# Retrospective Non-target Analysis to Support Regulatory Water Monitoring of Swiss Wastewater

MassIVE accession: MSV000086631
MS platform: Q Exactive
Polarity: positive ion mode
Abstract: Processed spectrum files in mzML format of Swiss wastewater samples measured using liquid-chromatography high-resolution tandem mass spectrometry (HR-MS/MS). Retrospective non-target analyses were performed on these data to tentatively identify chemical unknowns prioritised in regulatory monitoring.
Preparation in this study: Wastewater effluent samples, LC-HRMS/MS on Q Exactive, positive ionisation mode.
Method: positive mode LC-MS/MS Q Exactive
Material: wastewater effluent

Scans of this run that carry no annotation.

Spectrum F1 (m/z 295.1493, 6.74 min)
112.051 | 0.044; 114.078 | 0.220; 126.078 | 0.187; 127.074 | 0.039; 139.073 | 0.109; 140.057 | 0.078; 152.069 | 0.056; 169.083 | 0.088; 177.064 | 0.129; 177.090 | 0.041; 182.081 | 0.039; 194.091 | 0.045; 206.090 | 1.000; 217.060 | 0.087; 218.090 | 0.140; 223.117 | 0.290; 235.116 | 0.119; 277.156 | 0.057

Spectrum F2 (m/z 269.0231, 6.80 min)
72.056 | 0.039; 86.035 | 0.106; 99.055 | 0.076; 113.035 | 0.042; 114.078 | 1.000; 120.045 | 0.117; 126.078 | 0.539; 127.062 | 0.218; 136.063 | 0.050; 149.072 | 0.111; 155.104 | 0.190; 157.061 | 0.036; 169.084 | 0.054; 181.084 | 0.391; 187.051 | 0.864; 192.074 | 0.056; 205.086 | 0.059; 210.110 | 0.207

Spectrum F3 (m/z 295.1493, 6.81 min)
72.056 | 0.073; 84.056 | 0.037; 114.078 | 0.302; 122.071 | 0.021; 126.078 | 0.115; 127.074 | 0.021; 139.074 | 0.133; 152.069 | 0.159; 169.084 | 0.033; 177.064 | 0.146; 181.096 | 0.033; 182.079 | 0.032; 194.091 | 0.080; 206.090 | 1.000; 218.090 | 0.348; 223.117 | 0.414; 235.117 | 0.429; 277.121 | 0.023

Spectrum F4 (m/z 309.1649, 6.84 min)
72.056 | 0.055; 86.035 | 0.167; 114.078 | 0.288; 115.062 | 0.039; 124.062 | 0.044; 126.078 | 1.000; 153.052 | 0.067; 186.110 | 0.025; 195.074 | 0.521; 207.074 | 0.210

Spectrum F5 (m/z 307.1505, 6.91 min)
72.056 | 0.047; 86.035 | 0.223; 103.062 | 0.028; 114.078 | 0.316; 115.062 | 0.075; 124.062 | 0.061; 126.078 | 1.000; 138.077 | 0.026; 152.068 | 0.034; 153.052 | 0.114; 160.133 | 0.050; 169.084 | 0.039; 186.110 | 0.023; 195.074 | 0.805; 207.074 | 0.407

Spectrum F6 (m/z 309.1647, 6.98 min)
51.001 | 0.034; 59.049 | 0.033; 69.927 | 0.029; 72.056 | 0.032; 86.035 | 0.144; 114.078 | 0.381; 124.062 | 0.077; 126.078 | 1.000; 147.852 | 0.041; 153.053 | 0.043; 160.134 | 0.117; 169.085 | 0.082; 195.075 | 0.548; 198.111 | 0.046; 207.074 | 0.300; 247.246 | 0.036; 264.083 | 0.049

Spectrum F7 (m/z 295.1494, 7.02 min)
72.056 | 0.696; 83.086 | 0.021; 114.078 | 0.112; 122.071 | 0.033; 123.079 | 0.067; 126.078 | 0.137; 139.073 | 0.070; 151.074 | 0.065; 152.068 | 0.249; 164.068 | 0.286; 185.098 | 0.021; 206.090 | 0.073; 207.074 | 0.158; 223.117 | 0.491; 224.101 | 0.100; 235.117 | 1.000; 295.153 | 0.025

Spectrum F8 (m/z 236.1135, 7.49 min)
59.049 | 0.021; 62.060 | 0.034; 70.065 | 0.027; 72.081 | 0.022; 90.092 | 0.028; 118.087 | 0.037; 120.056 | 0.023; 146.082 | 0.024; 166.073 | 0.023; 176.108 | 0.029; 178.073 | 1.000; 192.102 | 0.020; 220.082 | 0.155

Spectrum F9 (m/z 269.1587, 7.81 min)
72.056 | 0.024; 86.035 | 0.039; 97.040 | 0.026; 113.035 | 0.025; 114.078 | 0.470; 126.078 | 1.000; 127.062 | 0.097; 138.078 | 0.038; 155.104 | 0.166; 156.090 | 0.024; 167.105 | 0.046; 169.084 | 0.037; 181.084 | 0.386; 182.057 | 0.044; 210.110 | 0.191

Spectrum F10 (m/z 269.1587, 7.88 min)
86.035 | 0.024; 97.040 | 0.030; 113.035 | 0.020; 114.078 | 0.370; 126.078 | 1.000; 127.051 | 0.030; 127.062 | 0.062; 138.078 | 0.055; 155.104 | 0.131; 157.061 | 0.026; 167.105 | 0.029; 169.084 | 0.037; 181.084 | 0.326; 182.057 | 0.024; 210.111 | 0.140

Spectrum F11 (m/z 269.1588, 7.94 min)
72.056 | 0.021; 86.035 | 0.029; 112.076 | 0.031; 114.078 | 0.297; 126.078 | 1.000; 127.051 | 0.046; 127.062 | 0.041; 138.078 | 0.040; 155.104 | 0.113; 167.105 | 0.030; 169.084 | 0.023; 181.084 | 0.239; 182.057 | 0.051; 210.110 | 0.135

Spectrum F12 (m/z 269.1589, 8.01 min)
114.078 | 0.261; 126.078 | 1.000; 127.062 | 0.046; 138.078 | 0.034; 155.104 | 0.103; 167.105 | 0.024; 169.084 | 0.034; 181.084 | 0.228; 210.111 | 0.115

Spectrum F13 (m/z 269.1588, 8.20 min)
114.078 | 0.144; 126.078 | 1.000; 127.062 | 0.026; 138.078 | 0.036; 155.104 | 0.076; 167.105 | 0.022; 181.084 | 0.178; 210.110 | 0.101

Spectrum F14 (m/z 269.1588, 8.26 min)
72.056 | 0.021; 86.035 | 0.024; 114.078 | 0.120; 126.078 | 1.000; 127.062 | 0.023; 138.078 | 0.044; 155.104 | 0.076; 167.104 | 0.023; 181.084 | 0.166; 210.110 | 0.108

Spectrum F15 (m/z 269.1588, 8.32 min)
72.056 | 0.023; 86.035 | 0.023; 114.078 | 0.112; 126.078 | 1.000; 138.078 | 0.044; 155.105 | 0.078; 167.104 | 0.024; 181.084 | 0.172; 210.110 | 0.101

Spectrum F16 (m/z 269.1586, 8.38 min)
72.056 | 0.020; 114.078 | 0.112; 126.078 | 1.000; 138.078 | 0.045; 155.104 | 0.066; 167.104 | 0.021; 181.084 | 0.162; 210.110 | 0.094

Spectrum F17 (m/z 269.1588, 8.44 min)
72.056 | 0.024; 114.078 | 0.097; 126.078 | 1.000; 138.078 | 0.038; 155.104 | 0.079; 181.084 | 0.149; 210.110 | 0.104

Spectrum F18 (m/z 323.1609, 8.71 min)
83.022 | 0.335; 83.061 | 0.530; 96.069 | 0.732; 103.039 | 0.655; 114.078 | 0.590; 126.078 | 1.000; 140.072 | 0.355; 169.084 | 0.440

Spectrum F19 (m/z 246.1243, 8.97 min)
60.056 | 0.049; 70.065 | 0.037; 72.056 | 0.029; 83.061 | 0.099; 84.081 | 0.051; 85.029 | 0.026; 85.065 | 0.051; 86.035 | 0.084; 96.081 | 0.055; 104.050 | 0.089; 114.092 | 1.000; 115.062 | 0.026; 132.088 | 0.026; 159.092 | 0.028; 168.102 | 0.029; 186.113 | 0.120; 204.114 | 0.087; 228.115 | 0.218

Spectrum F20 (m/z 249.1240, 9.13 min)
59.050 | 0.150; 81.034 | 0.037; 95.086 | 0.024; 98.985 | 1.000; 117.055 | 0.033; 126.078 | 0.025; 220.097 | 0.106

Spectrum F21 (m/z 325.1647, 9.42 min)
59.049 | 0.077; 59.068 | 0.058; 83.061 | 0.169; 86.097 | 0.119; 91.054 | 0.089; 96.069 | 0.112; 103.039 | 0.109; 114.078 | 0.092; 126.078 | 0.210; 126.091 | 0.078; 132.102 | 0.137; 149.060 | 0.065; 169.086 | 0.065; 194.078 | 0.070; 325.166 | 1.000

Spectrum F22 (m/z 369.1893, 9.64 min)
53.070 | 0.051; 117.055 | 0.077; 126.078 | 0.121; 181.084 | 0.070; 198.210 | 0.057; 202.104 | 0.056; 272.023 | 0.063; 311.184 | 0.066; 369.190 | 1.000

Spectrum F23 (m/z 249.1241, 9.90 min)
59.049 | 0.095; 80.948 | 0.031; 98.985 | 1.000; 126.078 | 0.239; 149.023 | 0.035; 159.117 | 0.021; 209.092 | 0.099; 237.088 | 0.135

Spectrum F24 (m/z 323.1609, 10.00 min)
59.049 | 0.555; 83.061 | 0.544; 86.097 | 0.503; 91.055 | 0.356; 96.068 | 0.489; 97.105 | 0.269; 114.078 | 0.406; 122.918 | 0.264; 126.078 | 1.000; 127.082 | 0.329; 135.081 | 0.290; 137.084 | 0.592; 139.074 | 0.286; 149.060 | 0.372; 169.085 | 0.426; 176.143 | 0.331; 194.079 | 0.705

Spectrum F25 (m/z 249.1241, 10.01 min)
59.050 | 0.297; 80.948 | 0.032; 98.985 | 1.000; 126.078 | 0.312; 151.112 | 0.032; 174.993 | 0.021; 205.123 | 0.029

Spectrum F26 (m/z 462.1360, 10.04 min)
91.058 | 0.022; 124.076 | 0.036; 133.052 | 0.020; 138.055 | 0.124; 148.076 | 0.061; 149.084 | 0.048; 150.056 | 0.043; 150.092 | 0.021; 151.063 | 0.091; 153.079 | 0.619; 156.012 | 0.034; 165.079 | 0.217; 168.066 | 0.043; 180.102 | 1.000; 359.030 | 0.029; 381.149 | 0.029

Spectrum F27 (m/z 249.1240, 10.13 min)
57.034 | 0.023; 59.050 | 0.492; 80.948 | 0.025; 98.985 | 1.000; 109.065 | 0.020; 126.078 | 0.451; 133.101 | 0.021; 137.096 | 0.021; 143.086 | 0.022; 151.112 | 0.022; 152.071 | 0.020; 159.117 | 0.024; 205.085 | 0.027; 233.118 | 0.052

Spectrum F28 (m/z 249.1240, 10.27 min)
59.050 | 0.144; 95.086 | 0.021; 98.985 | 1.000; 103.040 | 0.020; 119.086 | 0.030; 126.078 | 0.599; 135.081 | 0.025; 145.102 | 0.022; 191.083 | 0.034; 233.093 | 0.040; 233.117 | 0.025

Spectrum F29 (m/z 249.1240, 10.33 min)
59.050 | 0.102; 80.948 | 0.029; 98.985 | 1.000; 114.078 | 0.025; 126.078 | 0.744; 137.060 | 0.022; 153.071 | 0.022; 161.096 | 0.023; 167.071 | 0.022; 191.107 | 0.028; 191.180 | 0.022; 205.086 | 0.038; 233.119 | 0.071

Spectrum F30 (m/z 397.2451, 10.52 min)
80.978 | 0.260; 83.060 | 0.628; 88.942 | 0.317; 92.103 | 0.354; 96.068 | 0.494; 114.078 | 0.395; 117.055 | 0.897; 126.078 | 0.480; 148.061 | 0.438; 149.060 | 1.000; 247.006 | 0.361

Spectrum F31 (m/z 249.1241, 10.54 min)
59.050 | 0.099; 72.056 | 0.020; 80.948 | 0.033; 95.049 | 0.023; 98.985 | 1.000; 126.078 | 1.000; 145.102 | 0.021; 149.023 | 0.031; 163.112 | 0.025; 173.097 | 0.028; 177.091 | 0.023; 205.123 | 0.024; 233.072 | 0.115

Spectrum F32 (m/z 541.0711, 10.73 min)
108.045 | 0.075; 123.068 | 0.129; 136.052 | 0.049; 151.063 | 0.171; 166.051 | 0.054; 193.061 | 0.050; 216.032 | 0.248; 228.034 | 0.075; 229.041 | 0.153; 231.057 | 0.179; 324.067 | 0.114; 327.051 | 0.075; 328.060 | 0.052; 342.077 | 1.000; 369.785 | 0.051; 417.086 | 0.064; 484.018 | 0.048; 497.079 | 0.089

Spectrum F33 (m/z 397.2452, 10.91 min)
59.049 | 0.429; 80.948 | 0.582; 83.060 | 0.872; 126.079 | 0.303; 149.060 | 1.000; 170.831 | 0.272; 207.258 | 0.280

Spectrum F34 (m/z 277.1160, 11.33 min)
58.065 | 0.377; 83.060 | 0.479; 84.081 | 0.629; 95.086 | 0.372; 96.069 | 0.739; 102.092 | 0.748; 110.084 | 0.831; 111.092 | 0.971; 124.076 | 1.000; 124.100 | 0.571; 133.050 | 0.881; 136.076 | 0.842; 139.087 | 0.805; 149.060 | 0.671; 150.064 | 0.550; 151.076 | 0.433; 235.170 | 0.491; 259.144 | 0.639

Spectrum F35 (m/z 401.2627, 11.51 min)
58.066 | 0.023; 80.054 | 0.035; 80.948 | 0.029; 89.060 | 0.122; 131.973 | 0.025; 133.087 | 0.030; 149.061 | 0.028; 315.178 | 0.033; 329.194 | 1.000; 330.367 | 0.029

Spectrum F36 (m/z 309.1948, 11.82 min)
59.050 | 0.065; 80.948 | 0.072; 82.945 | 0.047; 84.905 | 0.051; 96.861 | 0.047; 114.078 | 0.579; 124.062 | 0.210; 126.078 | 1.000; 149.060 | 0.081; 159.030 | 0.054; 166.901 | 0.054; 169.084 | 0.221; 175.075 | 0.076; 186.111 | 0.085; 198.111 | 0.144

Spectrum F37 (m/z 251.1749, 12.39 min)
59.050 | 0.236; 80.948 | 0.021; 98.984 | 0.348; 126.078 | 1.000; 251.174 | 0.026

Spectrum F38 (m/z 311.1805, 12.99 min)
72.056 | 0.044; 72.081 | 0.044; 114.078 | 0.243; 115.081 | 0.054; 121.017 | 0.037; 126.078 | 1.000; 127.073 | 0.045; 127.082 | 0.262; 138.078 | 0.056; 149.060 | 0.039; 155.105 | 0.052; 169.084 | 0.101; 186.111 | 0.088; 187.112 | 0.041; 198.111 | 0.083; 199.113 | 0.120; 210.110 | 0.062; 241.116 | 0.081

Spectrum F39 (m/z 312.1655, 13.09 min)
52.997 | 0.028; 58.979 | 0.038; 62.943 | 0.034; 72.081 | 0.213; 114.078 | 0.188; 115.082 | 0.058; 126.078 | 1.000; 127.082 | 0.214; 138.077 | 0.073; 152.071 | 0.036; 169.084 | 0.103; 186.111 | 0.072; 187.113 | 0.067; 198.110 | 0.124; 199.112 | 0.069; 210.110 | 0.069; 241.116 | 0.079; 253.117 | 0.045

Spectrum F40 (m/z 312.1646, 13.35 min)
51.018 | 0.044; 66.054 | 0.043; 72.081 | 0.076; 109.101 | 0.047; 114.078 | 0.234; 126.078 | 1.000; 127.082 | 0.282; 138.078 | 0.085; 155.104 | 0.055; 169.084 | 0.072; 186.110 | 0.141; 187.113 | 0.116; 198.110 | 0.154; 199.114 | 0.135; 210.111 | 0.065; 241.116 | 0.103; 253.117 | 0.073; 273.317 | 0.049

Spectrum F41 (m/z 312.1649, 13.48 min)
51.894 | 0.052; 65.993 | 0.062; 72.081 | 0.108; 114.078 | 0.307; 126.078 | 1.000; 127.082 | 0.350; 138.078 | 0.081; 169.084 | 0.138; 186.112 | 0.075; 198.111 | 0.160; 199.113 | 0.137; 241.117 | 0.150

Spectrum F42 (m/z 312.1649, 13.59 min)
80.948 | 0.054; 101.061 | 0.058; 114.078 | 0.231; 117.025 | 0.051; 126.078 | 1.000; 127.073 | 0.087; 127.082 | 0.276; 138.078 | 0.093; 159.045 | 0.158; 169.084 | 0.083; 198.111 | 0.127; 199.113 | 0.125; 241.118 | 0.083

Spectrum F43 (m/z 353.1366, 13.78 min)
59.050 | 0.030; 84.081 | 0.127; 87.044 | 0.027; 114.078 | 0.077; 126.077 | 0.118; 127.081 | 0.026; 149.060 | 0.032; 169.083 | 0.041; 210.038 | 0.296; 221.108 | 0.229; 247.123 | 0.028; 253.080 | 1.000; 279.095 | 0.182

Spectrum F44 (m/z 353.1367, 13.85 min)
84.081 | 0.156; 87.044 | 0.036; 103.076 | 0.038; 107.069 | 0.020; 114.078 | 0.038; 126.078 | 0.088; 149.061 | 0.022; 169.085 | 0.027; 210.038 | 0.225; 217.030 | 0.022; 221.108 | 0.250; 253.080 | 1.000; 260.936 | 0.023; 279.095 | 0.149

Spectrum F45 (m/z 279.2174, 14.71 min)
57.070 | 0.058; 149.024 | 1.000; 219.057 | 0.161

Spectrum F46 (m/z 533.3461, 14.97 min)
80.948 | 0.780; 89.060 | 0.535; 107.049 | 0.686; 121.065 | 0.445; 156.102 | 0.399; 167.160 | 0.357; 207.842 | 0.392; 275.125 | 0.427; 384.132 | 0.564; 385.142 | 0.720; 401.138 | 1.000; 449.838 | 0.382
